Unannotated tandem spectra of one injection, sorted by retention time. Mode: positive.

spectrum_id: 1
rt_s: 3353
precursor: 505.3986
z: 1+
msms:
  109.1003: 54
  123.1157: 54
  124.9996: 52
  136.9197: 46
  158.1873: 52
  165.9736: 48
  179.0762: 49
  184.0740: 61
  256.9466: 51
  266.2834: 100
  315.6694: 50
  440.1144: 46
  446.2734: 79
  468.7899: 49

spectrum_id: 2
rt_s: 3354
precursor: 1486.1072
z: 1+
msms:
  571.4355: 24
  577.6797: 40
  627.6569: 100
  667.5201: 28
  718.5751: 17
  734.7880: 16
  749.6530: 24
  750.6204: 27
  751.7570: 35
  752.6033: 48
  768.5830: 51
  1119.4867: 50
  1298.1495: 21
  1427.1260: 20

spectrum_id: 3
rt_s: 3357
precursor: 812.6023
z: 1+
msms:
  183.9920: 100
  184.9661: 20
  186.0367: 4

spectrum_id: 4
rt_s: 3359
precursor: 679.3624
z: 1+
msms:
  100.0398: 7
  133.0286: 7
  184.0729: 100
  185.0771: 10
  198.1593: 7
  379.1351: 8
  493.2490: 12
  511.2571: 9
  527.3656: 7
  549.0877: 7
  549.3126: 38
  560.3074: 8
  605.3748: 32
  661.4311: 11

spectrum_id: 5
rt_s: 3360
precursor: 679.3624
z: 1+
msms:
  183.9672: 21
  567.2518: 6
  605.5363: 11
  607.6567: 7
  618.5198: 4
  619.4636: 9
  621.4580: 5
  623.5112: 45
  633.7225: 47
  634.7228: 23
  637.4722: 11
  660.5536: 16
  661.4644: 100
  662.6329: 12

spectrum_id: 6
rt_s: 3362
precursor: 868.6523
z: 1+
msms:
  184.0311: 11
  612.6326: 7
  613.7223: 6
  627.6331: 13
  682.6930: 6
  683.6260: 100
  757.6023: 6
  783.6295: 83
  808.5916: 11
  809.5634: 18
  810.5901: 54
  832.6688: 10
  833.4570: 6
  850.7931: 27

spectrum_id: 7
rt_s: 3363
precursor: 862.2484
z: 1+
msms:
  183.9740: 100
  184.8370: 9
  267.0795: 8
  341.0780: 14
  355.0737: 16
  371.0522: 26
  429.1322: 18
  445.1865: 24
  655.6053: 7
  677.6530: 20
  802.9042: 14
  803.6245: 8
  844.0060: 10
  844.7213: 14

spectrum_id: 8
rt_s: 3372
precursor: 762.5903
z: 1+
msms:
  184.0289: 100
  185.0102: 30
  186.0302: 11

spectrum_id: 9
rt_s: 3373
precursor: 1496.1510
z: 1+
msms:
  734.6165: 58
  735.6256: 100
  736.6484: 52
  748.6981: 9
  749.6626: 15
  750.6433: 8
  760.6293: 60
  761.6588: 99
  762.6317: 64
  774.6794: 8
  775.6614: 12
  776.7233: 9
  944.7460: 5
  1437.1865: 10

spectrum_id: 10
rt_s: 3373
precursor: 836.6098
msms:
  184.0043: 100
  185.0093: 10
  355.0118: 5
  357.0538: 5
  371.1213: 9
  373.0458: 7
  429.0600: 5
  431.1776: 7
  445.1664: 7
  446.1161: 5
  447.0925: 9
  651.5684: 67
  776.6039: 14
  777.7094: 4

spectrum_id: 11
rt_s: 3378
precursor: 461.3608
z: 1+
msms:
  85.1048: 24
  99.0940: 31
  113.0789: 6
  141.0279: 57
  148.9269: 10
  155.0721: 52
  289.1437: 100
  303.0842: 70
  307.1843: 38
  321.2151: 26
  443.3826: 21

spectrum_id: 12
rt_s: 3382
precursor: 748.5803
msms:
  184.0764: 100
  364.2644: 84
  364.9610: 6
  385.3163: 33
  607.6144: 10
  650.5656: 7
  705.5912: 17
  730.5990: 15

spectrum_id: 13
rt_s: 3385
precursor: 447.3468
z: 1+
msms:
  99.1262: 17
  141.0761: 74
  148.9780: 7
  288.0936: 6
  289.1338: 100
  307.2181: 31
  431.2042: 4

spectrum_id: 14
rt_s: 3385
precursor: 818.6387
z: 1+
msms:
  184.0187: 28
  633.6141: 46
  676.7008: 5
  677.6315: 46
  758.6544: 8
  759.6904: 8
  760.6555: 100
  775.5796: 14
  800.5979: 13

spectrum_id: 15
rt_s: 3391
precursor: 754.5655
msms:
  95.0856: 4
  146.9816: 13
  266.2840: 5
  267.2875: 7
  364.2614: 15
  365.2643: 17
  366.2668: 9
  389.3048: 51
  390.3083: 100
  391.3113: 77
  549.4863: 6
  571.4685: 14
  613.5574: 4
  695.4493: 7

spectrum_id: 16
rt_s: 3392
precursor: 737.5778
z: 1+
msms:
  184.0731: 100
  185.0767: 33
  186.0774: 27

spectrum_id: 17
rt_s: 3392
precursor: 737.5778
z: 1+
msms:
  184.0708: 100
  185.0368: 41
  186.0125: 30
  186.9719: 6

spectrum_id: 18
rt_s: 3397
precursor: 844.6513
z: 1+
msms:
  183.9571: 33
  562.5952: 6
  588.3507: 5
  658.9964: 7
  659.6714: 100
  703.6768: 43
  756.9177: 5
  757.7391: 5
  781.7046: 6
  784.7153: 11
  785.6443: 20
  786.6436: 12
  809.1130: 8
  826.7147: 47

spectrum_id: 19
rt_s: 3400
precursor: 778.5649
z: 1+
msms:
  385.3150: 19
  386.3036: 34
  387.3026: 24
  389.3445: 27
  390.3084: 75
  391.3290: 4
  392.3203: 73
  393.3004: 100
  394.2730: 48
  637.6047: 18
  759.6501: 8
  760.6061: 45

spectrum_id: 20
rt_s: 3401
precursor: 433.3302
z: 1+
msms:
  98.9841: 100
  149.0230: 29
  208.9524: 11
  210.9496: 17

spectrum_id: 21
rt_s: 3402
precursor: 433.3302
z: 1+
msms:
  99.0905: 16
  127.0456: 57
  141.0484: 61
  148.9378: 18
  275.0905: 100
  288.3400: 9
  289.1035: 92
  293.2158: 32
  307.1519: 24
  320.8724: 67
  322.8998: 48
  377.0800: 17
  415.3283: 20
  416.2217: 9

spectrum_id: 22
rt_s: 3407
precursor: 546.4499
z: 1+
msms:
  416.3126: 8
  447.3528: 100
  465.3326: 8
  483.4475: 17
  486.3830: 9
  487.3874: 6
  488.4858: 7
  490.5046: 6
  501.4133: 17
  510.4212: 5
  511.4677: 6
  528.4755: 57
  529.3843: 76
  530.0375: 12

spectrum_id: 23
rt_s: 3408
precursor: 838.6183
msms:
  184.0254: 100
  185.0105: 21
  186.0539: 4
  653.6112: 43
  756.5861: 22
  778.7101: 11
  779.7428: 8
  791.6158: 4

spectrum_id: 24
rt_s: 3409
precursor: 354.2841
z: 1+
msms:
  103.0741: 100
  175.0804: 73
  336.3027: 9
  337.2575: 33

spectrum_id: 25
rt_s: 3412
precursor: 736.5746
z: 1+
msms:
  184.0730: 100
  185.0766: 25
  186.0773: 11

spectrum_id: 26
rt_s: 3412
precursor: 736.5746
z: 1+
msms:
  183.9823: 100
  184.9600: 27
  185.9768: 12

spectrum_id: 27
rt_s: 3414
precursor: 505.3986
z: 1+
msms:
  175.2133: 10
  389.3311: 10
  417.1601: 18
  429.4151: 14
  442.2680: 10
  445.4706: 10
  447.4765: 22
  460.2083: 72
  461.3098: 15
  469.5011: 20
  470.3200: 11
  487.4885: 100
  488.4047: 45
  496.9611: 17

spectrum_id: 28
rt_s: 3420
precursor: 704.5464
msms:
  184.0347: 9
  339.3168: 16
  340.3245: 27
  341.3213: 20
  364.2911: 69
  365.2790: 100
  366.2358: 59
  366.8636: 4
  390.2936: 11
  391.3067: 18
  392.3119: 14
  686.6124: 38

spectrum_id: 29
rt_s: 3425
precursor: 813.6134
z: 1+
msms:
  184.0231: 100
  185.0283: 17
  186.0623: 6

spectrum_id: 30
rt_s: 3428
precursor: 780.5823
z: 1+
msms:
  389.3761: 8
  390.3281: 41
  391.3175: 46
  392.3289: 21
  638.7260: 4
  639.6390: 100
  640.3450: 5
  721.5784: 12
  762.6592: 12

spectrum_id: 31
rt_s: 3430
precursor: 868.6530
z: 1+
msms:
  584.2507: 18
  590.3445: 6
  683.6409: 100
  685.6635: 6
  727.6862: 8
  757.7883: 8
  783.7069: 49
  805.7595: 5
  808.7056: 39
  809.6074: 24
  810.6146: 30
  825.6600: 12
  850.5682: 42
  851.7120: 10

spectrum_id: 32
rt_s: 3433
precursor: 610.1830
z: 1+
msms:
  149.0449: 17
  221.0843: 28
  239.0948: 14
  266.9989: 5
  281.0513: 16
  283.2634: 13
  285.0097: 30
  299.0619: 20
  344.9764: 5
  355.0698: 100
  400.9847: 12
  415.0368: 10
  418.9954: 7

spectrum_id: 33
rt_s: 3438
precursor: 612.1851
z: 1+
msms:
  149.0447: 28
  221.0839: 36
  223.0803: 14
  239.0944: 18
  281.0509: 16
  285.0093: 36
  286.0095: 14
  287.0063: 27
  299.0615: 18
  301.0587: 16
  355.0695: 65
  356.0702: 39
  357.0672: 100
  402.9821: 17

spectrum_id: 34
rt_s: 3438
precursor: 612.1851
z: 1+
msms:
  221.0332: 6
  281.0588: 6
  283.0816: 4
  355.1168: 77
  356.1013: 67
  357.0556: 100
  357.6727: 5
  371.0919: 4
  373.0669: 6
  579.1479: 9
  595.1476: 5

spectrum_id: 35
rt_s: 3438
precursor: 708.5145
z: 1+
msms:
  184.0730: 7
  439.2028: 4
  495.2655: 69
  496.2686: 45
  551.3275: 100
  552.3315: 84
  607.3903: 60
  608.3940: 62
  663.4524: 13
  664.4558: 17

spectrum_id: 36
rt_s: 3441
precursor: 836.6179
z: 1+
msms:
  183.9704: 100
  651.5646: 99
  652.5619: 4
  776.5671: 23
  777.5840: 10
  778.5859: 6

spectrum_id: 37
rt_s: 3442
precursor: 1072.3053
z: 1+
msms:
  281.1093: 8
  341.0660: 7
  355.1059: 25
  356.1226: 16
  371.0691: 12
  429.1258: 20
  430.2177: 13
  445.1213: 7
  502.9764: 7
  504.2560: 11
  1036.1901: 6
  1038.2164: 100

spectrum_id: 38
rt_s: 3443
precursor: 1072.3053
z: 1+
msms:
  266.9671: 6
  281.0793: 15
  341.0178: 12
  354.9995: 29
  371.1238: 7
  429.1752: 30
  445.1691: 8
  503.0886: 24
  577.1756: 6
  1035.7853: 7
  1037.2445: 100

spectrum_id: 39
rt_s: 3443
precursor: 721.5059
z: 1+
msms:
  124.9997: 7
  164.9925: 4
  184.0729: 100
  185.0768: 25
  186.0766: 13
  300.8649: 4
  319.1482: 5
  497.4423: 4
  529.4023: 4
  543.5352: 4
  611.1912: 4

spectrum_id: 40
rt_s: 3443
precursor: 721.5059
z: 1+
msms:
  184.0227: 100
  185.0628: 33
  186.0617: 13
  187.1076: 11
  552.6353: 12
  578.6383: 11
  579.5044: 8
  580.7546: 41
  595.3523: 9
  597.5731: 9
  646.7776: 8
  659.0934: 10
  661.5717: 9
  703.7404: 18

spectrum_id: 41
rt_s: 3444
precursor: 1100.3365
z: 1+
msms:
  266.9879: 12
  281.0656: 39
  326.9450: 11
  341.0197: 30
  355.0950: 100
  356.0709: 45
  371.0830: 23
  372.1481: 14
  429.1092: 45
  430.1133: 52
  445.1630: 26
  503.1356: 40
  504.1378: 30
  1038.1038: 92

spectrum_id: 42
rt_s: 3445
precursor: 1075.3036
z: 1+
msms:
  281.0887: 6
  341.0223: 7
  355.1285: 14
  356.0179: 16
  357.1256: 8
  429.1575: 11
  430.1543: 15
  431.3210: 10
  446.3225: 8
  504.1701: 6
  506.1790: 7
  579.2096: 7
  1039.2795: 21
  1040.3406: 100

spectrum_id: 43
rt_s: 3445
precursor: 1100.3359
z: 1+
msms:
  250.9213: 7
  267.0325: 11
  281.0278: 34
  341.0904: 12
  355.0569: 100
  371.1302: 17
  429.0908: 67
  445.1339: 18
  503.0996: 44
  519.1122: 6
  577.2164: 6
  798.9319: 5
  1037.2356: 37

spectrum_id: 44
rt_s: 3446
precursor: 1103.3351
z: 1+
msms:
  340.9826: 57
  355.2267: 85
  356.1077: 74
  357.1204: 46
  358.1142: 46
  372.1397: 47
  429.0805: 95
  430.1313: 65
  431.0471: 66
  432.0684: 79
  447.1949: 60
  504.1666: 73
  506.1648: 55
  1040.3282: 100

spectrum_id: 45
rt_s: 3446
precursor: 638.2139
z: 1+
msms:
  283.3260: 24
  284.2972: 14
  306.1913: 6
  309.1631: 7
  311.3066: 22
  355.0628: 29
  575.7037: 7
  581.3043: 100
  582.3063: 50
  592.3318: 10
  593.6964: 7
  619.6442: 13
  620.5700: 18
  621.4836: 12

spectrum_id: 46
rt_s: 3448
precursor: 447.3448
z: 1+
msms:
  85.1058: 18
  99.0895: 16
  141.0230: 73
  149.0248: 6
  289.0757: 100
  307.1366: 31
  431.1248: 7

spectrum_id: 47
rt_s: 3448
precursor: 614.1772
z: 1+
msms:
  149.0447: 23
  151.0415: 13
  221.0839: 21
  223.0804: 25
  241.0910: 12
  283.0479: 15
  285.0097: 12
  287.0063: 31
  301.0583: 21
  355.0698: 20
  356.0701: 24
  357.0673: 100
  358.0680: 42
  359.0651: 59

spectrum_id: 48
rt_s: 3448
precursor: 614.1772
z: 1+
msms:
  223.0313: 4
  283.0687: 5
  355.0446: 19
  356.0616: 26
  357.0466: 100
  358.0541: 51
  359.0442: 62
  373.0922: 5
  581.1289: 10
  597.1335: 6

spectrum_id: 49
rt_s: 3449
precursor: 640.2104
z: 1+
msms:
  283.2368: 72
  311.2963: 35
  327.4037: 27
  357.0568: 55
  505.3120: 17
  576.8937: 21
  577.6794: 29
  583.4360: 27
  584.3464: 46
  594.5406: 41
  595.5922: 41
  605.4930: 34
  622.4617: 100
  623.5580: 49

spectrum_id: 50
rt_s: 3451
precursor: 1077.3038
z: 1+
msms:
  355.0922: 1
  356.0682: 2
  357.0376: 3
  358.0854: 1
  429.1580: 1
  430.1694: 1
  431.0840: 2
  432.0323: 1
  433.0552: 1
  505.1978: 1
  506.1976: 1
  1041.0883: 2
  1042.1998: 14
  1077.2987: 100

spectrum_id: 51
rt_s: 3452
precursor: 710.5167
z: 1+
msms:
  292.2995: 9
  440.2050: 5
  495.2651: 12
  496.2684: 55
  497.2715: 64
  551.3276: 8
  552.3307: 62
  553.3343: 100
  608.3934: 25
  609.3964: 70
  665.4587: 16

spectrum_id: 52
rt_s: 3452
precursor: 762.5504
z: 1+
msms:
  100.1121: 60
  184.0730: 100
  185.0767: 20
  186.0775: 9
  495.2650: 4
  551.3281: 8
  607.3901: 5

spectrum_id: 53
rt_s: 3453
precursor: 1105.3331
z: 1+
msms:
  267.1612: 34
  284.0259: 40
  343.1199: 35
  355.1130: 83
  356.0842: 52
  357.1117: 77
  358.1262: 47
  430.0695: 100
  431.1248: 45
  432.0751: 36
  447.2867: 49
  505.2407: 35
  866.7059: 42
  1042.2969: 76

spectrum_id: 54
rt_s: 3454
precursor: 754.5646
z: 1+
msms:
  361.3100: 15
  362.2950: 22
  363.3111: 15
  364.3057: 9
  365.2601: 11
  366.2476: 6
  390.3265: 7
  391.3903: 5
  392.3205: 62
  393.2995: 97
  394.3011: 55
  613.5983: 100
  695.4862: 7
  736.6335: 35

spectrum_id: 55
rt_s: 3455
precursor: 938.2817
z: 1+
msms:
  330.3755: 17
  355.1074: 32
  429.1889: 100
  445.2275: 34
  503.1116: 25
  634.0792: 25
  651.2313: 28
  756.6764: 50
  880.7704: 32
  889.2709: 63
  893.7682: 21
  903.2516: 95
  913.9457: 17
  919.9089: 18

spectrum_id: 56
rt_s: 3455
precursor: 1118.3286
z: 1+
msms:
  264.2631: 43
  355.1719: 26
  612.7208: 45
  613.6726: 57
  614.8060: 35
  631.5045: 34
  685.4453: 37
  725.6705: 30
  965.9956: 26
  967.0511: 29
  987.0839: 26
  1082.0199: 38
  1099.7649: 56
  1101.0188: 100

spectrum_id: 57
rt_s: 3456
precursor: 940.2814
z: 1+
msms:
  249.1087: 14
  355.0648: 21
  356.1989: 21
  357.0547: 15
  429.1206: 13
  431.2208: 48
  446.9871: 17
  853.5963: 13
  881.3966: 25
  882.4413: 17
  891.1573: 100
  905.4106: 52
  913.6771: 17
  923.0333: 27

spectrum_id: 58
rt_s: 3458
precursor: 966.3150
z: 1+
msms:
  281.0533: 20
  341.0427: 24
  355.0315: 73
  371.2057: 18
  429.1398: 100
  445.1128: 35
  503.1512: 11
  519.3385: 11
  756.6521: 9
  889.2329: 39
  903.1570: 9
  908.7346: 9
  948.0630: 10
  948.9059: 12

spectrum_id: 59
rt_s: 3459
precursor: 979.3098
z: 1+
msms:
  598.4694: 15
  609.6440: 19
  730.9512: 14
  737.1248: 17
  832.5898: 15
  833.5712: 43
  835.0353: 27
  838.6396: 16
  860.8413: 20
  907.0789: 25
  918.9968: 46
  919.8131: 39
  923.8617: 36
  961.9843: 100

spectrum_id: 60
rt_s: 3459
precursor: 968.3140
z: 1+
msms:
  281.1005: 28
  355.1194: 62
  357.1236: 42
  372.2166: 24
  429.0604: 66
  430.1865: 93
  431.1279: 100
  656.6605: 21
  780.6663: 24
  822.7181: 24
  890.8221: 63
  891.4265: 65
  905.3923: 41
  950.7417: 51

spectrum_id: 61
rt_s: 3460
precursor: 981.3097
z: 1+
msms:
  281.9283: 57
  378.2217: 87
  407.3817: 66
  429.1237: 98
  504.1974: 64
  642.8137: 82
  724.7766: 54
  808.7340: 83
  881.9015: 71
  883.8441: 58
  891.0574: 80
  923.8956: 100
  962.9717: 91
  964.0706: 61

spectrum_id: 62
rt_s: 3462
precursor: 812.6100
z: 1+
msms:
  183.9725: 100
  184.9158: 10
  627.5948: 14
  752.5746: 4

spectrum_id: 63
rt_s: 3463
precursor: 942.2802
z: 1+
msms:
  355.1231: 35
  430.1129: 46
  655.2709: 27
  712.8107: 35
  756.8036: 39
  760.4846: 27
  780.7026: 25
  796.5693: 57
  844.7924: 34
  882.7335: 59
  884.7568: 29
  893.3453: 82
  923.9166: 100
  924.8746: 90

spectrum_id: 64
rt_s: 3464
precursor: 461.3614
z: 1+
msms:
  85.1107: 28
  99.0765: 29
  113.1136: 7
  141.0539: 66
  148.9563: 10
  155.0291: 54
  289.1519: 100
  303.0823: 92
  307.1358: 41
  321.1899: 34
  387.3017: 4
  443.3260: 19

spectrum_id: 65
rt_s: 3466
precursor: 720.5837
msms:
  184.0368: 100
  185.0066: 33
  186.0296: 11
  478.4901: 4
  479.4574: 5
  480.4200: 6
  579.6150: 53

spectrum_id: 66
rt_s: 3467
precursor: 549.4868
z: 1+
msms:
  135.1226: 7
  219.1761: 17
  237.2059: 31
  239.1767: 19
  264.2536: 65
  265.2462: 49
  282.3335: 5
  313.2733: 66
  421.4256: 5
  519.6594: 14
  530.6016: 25
  531.5818: 100
  532.3723: 4

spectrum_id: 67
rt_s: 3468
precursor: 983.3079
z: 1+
msms:
  417.1826: 14
  430.2553: 17
  457.2321: 13
  520.2339: 25
  700.0386: 14
  775.5977: 32
  867.6072: 27
  870.2153: 14
  886.2456: 23
  895.9546: 38
  940.8049: 28
  951.8485: 18
  964.9236: 79
  965.9684: 100

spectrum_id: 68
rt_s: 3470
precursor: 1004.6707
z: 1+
msms:
  219.0771: 32
  384.2213: 17
  550.3542: 35
  568.4120: 14
  640.2859: 10
  674.4830: 9
  696.3528: 9
  786.6383: 46
  808.5480: 10
  820.5316: 13
  834.6366: 17
  836.5909: 10
  948.6683: 100
  986.7965: 14

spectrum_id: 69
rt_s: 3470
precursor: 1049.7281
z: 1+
msms:
  499.4289: 4
  550.3643: 70
  767.2992: 8
  768.4753: 41
  892.5699: 5
  948.5182: 5
  986.5341: 46
  1004.6600: 100
  1017.8688: 5
  1031.8721: 10

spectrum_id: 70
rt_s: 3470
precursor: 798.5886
msms:
  120.9660: 12
  145.9977: 7
  164.0081: 32
  184.0730: 100
  185.0768: 13
  307.2996: 7
  487.2212: 15
  635.5386: 5
  657.5138: 43
  657.6096: 7
  675.5324: 6
  755.4979: 90

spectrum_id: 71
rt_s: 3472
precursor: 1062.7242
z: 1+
msms:
  486.3730: 26
  576.6924: 33
  641.7194: 81
  649.7307: 29
  744.9606: 24
  758.6010: 32
  964.7765: 23
  999.8291: 36
  1004.7683: 23
  1016.9819: 34
  1017.9209: 31
  1026.8755: 48
  1044.4391: 100
  1045.3046: 65

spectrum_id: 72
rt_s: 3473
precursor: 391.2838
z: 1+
msms:
  113.0803: 35
  148.9476: 89
  166.9560: 19
  261.0750: 22
  279.1137: 100
  292.3656: 8
  293.2963: 8
  294.2911: 12
  373.2807: 10

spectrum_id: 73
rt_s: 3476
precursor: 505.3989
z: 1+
msms:
  281.1211: 8
  315.2473: 8
  375.2615: 7
  417.2523: 7
  442.4095: 8
  445.3253: 16
  446.2805: 11
  447.3741: 18
  459.3810: 12
  460.3121: 36
  469.5368: 13
  487.4429: 100
  488.4563: 25
  489.2162: 8

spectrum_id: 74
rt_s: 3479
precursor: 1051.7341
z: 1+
msms:
  550.3876: 28
  551.3732: 57
  552.3910: 12
  768.7822: 16
  769.7218: 22
  770.5665: 21
  841.5341: 9
  987.6157: 12
  988.7167: 36
  991.9065: 8
  1005.5582: 26
  1006.7186: 100
  1034.0902: 19
  1035.2101: 7

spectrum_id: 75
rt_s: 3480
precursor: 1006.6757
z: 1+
msms:
  219.1433: 16
  220.2003: 9
  384.3061: 14
  385.2902: 15
  551.4543: 18
  753.5312: 10
  774.7356: 13
  787.6927: 15
  788.5511: 34
  822.6768: 11
  836.7089: 13
  894.8400: 9
  950.7292: 100
  988.9384: 34

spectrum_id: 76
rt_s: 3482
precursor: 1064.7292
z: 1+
msms:
  458.4393: 16
  777.6296: 13
  815.7363: 16
  839.5958: 21
  865.8138: 15
  893.3966: 17
  979.5721: 18
  983.8586: 19
  991.0020: 18
  1002.0507: 17
  1004.9517: 20
  1028.8818: 15
  1046.9647: 100
  1047.7677: 23

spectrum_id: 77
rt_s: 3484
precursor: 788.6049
msms:
  184.0688: 100
  185.0300: 24
  185.9979: 8
  745.5913: 14

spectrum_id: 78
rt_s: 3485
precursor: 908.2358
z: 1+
msms:
  149.0446: 12
  184.0729: 4
  223.0631: 17
  225.0426: 10
  266.9987: 7
  281.0507: 24
  285.0092: 37
  299.0613: 29
  305.9803: 25
  341.0171: 24
  355.0691: 100
  359.0276: 39
  429.0890: 10

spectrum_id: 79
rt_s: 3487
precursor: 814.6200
msms:
  184.0240: 100
  185.0159: 20
  186.0205: 5
  673.6049: 8
  755.5500: 5
  756.6556: 5
  771.5734: 10

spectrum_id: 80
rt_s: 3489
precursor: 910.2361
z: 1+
msms:
  149.0446: 19
  223.0637: 20
  281.0507: 29
  283.0176: 18
  285.0087: 45
  286.0093: 17
  299.0616: 32
  341.0168: 22
  343.0157: 14
  355.0691: 100
  356.0696: 38
  357.0671: 42
  359.0291: 31
  361.0233: 14

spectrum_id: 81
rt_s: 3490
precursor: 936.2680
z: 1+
msms:
  267.0970: 20
  281.0337: 33
  311.3426: 34
  341.1184: 25
  355.0497: 20
  371.2348: 46
  429.1042: 26
  445.1741: 44
  757.5970: 20
  790.6741: 28
  834.8187: 29
  876.7129: 51
  917.7437: 64
  918.7972: 100

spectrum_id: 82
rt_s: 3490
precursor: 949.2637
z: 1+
msms:
  457.2184: 19
  556.0310: 24
  686.6475: 23
  787.4323: 25
  796.6472: 19
  808.7130: 28
  809.6189: 43
  858.8251: 19
  868.1187: 25
  887.0359: 35
  889.7010: 23
  931.0194: 66
  931.7488: 100
  932.6813: 39

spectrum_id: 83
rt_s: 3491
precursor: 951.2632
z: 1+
msms:
  567.3901: 47
  655.3290: 67
  711.6580: 40
  741.5653: 52
  792.4001: 38
  819.1952: 39
  827.8447: 39
  832.6886: 58
  866.6389: 42
  891.7994: 41
  919.7456: 54
  932.9841: 100
  933.7710: 84
  934.9152: 43

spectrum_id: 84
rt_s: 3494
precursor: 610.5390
msms:
  149.0444: 10
  221.0837: 24
  239.0942: 11
  281.0505: 12
  283.2626: 23
  285.0090: 17
  299.0611: 14
  311.2944: 4
  355.0691: 100
  400.9839: 8
  415.0363: 10
  418.9942: 4

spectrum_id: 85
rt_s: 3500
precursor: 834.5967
msms:
  184.0110: 7
  649.5713: 6
  651.6121: 17
  774.7837: 18
  775.5886: 100

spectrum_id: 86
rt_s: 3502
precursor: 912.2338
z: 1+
msms:
  184.0721: 57
  225.0437: 23
  283.0167: 28
  283.0465: 23
  285.0097: 31
  287.0078: 23
  299.0614: 51
  301.0587: 23
  355.0692: 60
  356.0690: 83
  357.0674: 100
  358.0673: 39
  360.0275: 28
  361.0271: 35

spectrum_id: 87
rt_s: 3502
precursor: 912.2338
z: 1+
msms:
  280.9759: 50
  282.9982: 55
  343.0435: 68
  357.0234: 86
  371.1079: 54
  372.1007: 47
  373.1367: 100
  431.1170: 62
  445.1792: 56
  446.1685: 54
  447.1893: 96
  449.1615: 58
  522.2669: 53
  852.6642: 50

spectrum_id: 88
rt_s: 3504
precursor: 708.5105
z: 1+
msms:
  495.2653: 60
  551.3273: 100
  607.3901: 66
  663.4523: 16

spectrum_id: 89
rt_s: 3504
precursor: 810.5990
msms:
  184.0004: 100
  626.5756: 7
  749.5829: 6
  750.5769: 47
  751.5671: 24
  752.5907: 8

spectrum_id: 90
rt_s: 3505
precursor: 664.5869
msms:
  552.4104: 13
  607.5548: 17
  608.4702: 100

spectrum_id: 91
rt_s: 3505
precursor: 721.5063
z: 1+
msms:
  124.9997: 6
  146.9817: 6
  184.0731: 100
  185.0768: 25
  186.0774: 13
  598.5519: 6

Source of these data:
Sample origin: Mus musculus
MS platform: LTQ Orbitrap Velos Pro
Study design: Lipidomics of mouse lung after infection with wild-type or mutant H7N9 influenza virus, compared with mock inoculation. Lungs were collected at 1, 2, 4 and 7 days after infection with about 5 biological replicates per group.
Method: lipidomics LC-MS/MS positive mode, LTQ Orbitrap Velos Pro
Time: 1 days
Material: lung
Dataset: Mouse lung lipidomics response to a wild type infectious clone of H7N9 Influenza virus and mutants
